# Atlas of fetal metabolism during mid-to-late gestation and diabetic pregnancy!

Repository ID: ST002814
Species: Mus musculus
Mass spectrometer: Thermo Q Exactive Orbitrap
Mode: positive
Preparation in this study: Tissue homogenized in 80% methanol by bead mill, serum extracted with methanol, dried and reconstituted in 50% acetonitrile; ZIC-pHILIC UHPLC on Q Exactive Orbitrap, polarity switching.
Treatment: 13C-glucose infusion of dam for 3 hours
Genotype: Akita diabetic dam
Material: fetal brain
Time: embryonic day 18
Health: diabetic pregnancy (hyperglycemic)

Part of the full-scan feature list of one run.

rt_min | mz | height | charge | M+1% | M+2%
7.98 | 150.0752 | 5.7e4 | - | - | -
8.03 | 116.0706 | 1.5e5 | - | - | -
8.03 | 339.1417 | 1.5e5 | - | - | -
8.03 | 222.0286 | 1.3e5 | - | - | -
8.03 | 184.1176 | 9.1e4 | - | - | -
8.03 | 331.0683 | 9.0e4 | - | - | -
8.03 | 359.1469 | 4.8e4 | - | - | -
8.08 | 336.1392 | 1.4e5 | - | - | -
8.08 | 176.1149 | 1.1e5 | - | - | -
8.08 | 274.0678 | 1.0e5 | - | - | -
8.08 | 359.1204 | 8.8e4 | - | - | -
8.08 | 176.1639 | 7.9e4 | - | - | -
8.08 | 582.2086 | 7.8e4 | - | - | -
8.08 | 183.9646 | 7.5e4 | - | - | -
8.08 | 164.0913 | 7.0e4 | - | - | -
8.08 | 513.1375 | 6.8e4 | - | - | -
8.14 | 168.0434 | 2.2e5 | - | - | -
8.14 | 137.0546 | 2.1e5 | - | - | -
8.14 | 88.0397 | 1.6e5 | - | - | -
8.14 | 198.0842 | 1.5e5 | - | - | -
8.14 | 301.1261 | 1.4e5 | - | - | -
8.14 | 282.2784 | 1.1e5 | - | - | -
8.14 | 144.0652 | 8.3e4 | - | - | -
8.14 | 102.1280 | 7.6e4 | - | - | -
8.14 | 351.1978 | 6.7e4 | - | - | -
8.14 | 384.1135 | 6.6e4 | - | - | -
8.14 | 428.1774 | 6.0e4 | - | - | -
8.19 | 116.0343 | 1.6e5 | - | - | -
8.19 | 246.0788 | 1.3e5 | - | - | -
8.19 | 177.0997 | 1.0e5 | - | - | -
8.19 | 176.0468 | 1.0e5 | - | - | -
8.19 | 176.1157 | 9.2e4 | - | - | -
8.19 | 113.0710 | 6.4e4 | - | - | -
8.19 | 134.0271 | 5.7e4 | - | - | -
8.19 | 387.1894 | 5.6e4 | - | - | -
8.19 | 214.0105 | 5.4e4 | - | - | -
8.19 | 179.1127 | 5.2e4 | - | - | -
8.19 | 298.0958 | 5.1e4 | - | - | -
8.19 | 154.0440 | 4.5e4 | - | - | -
8.19 | 119.0581 | 3.8e4 | - | - | -
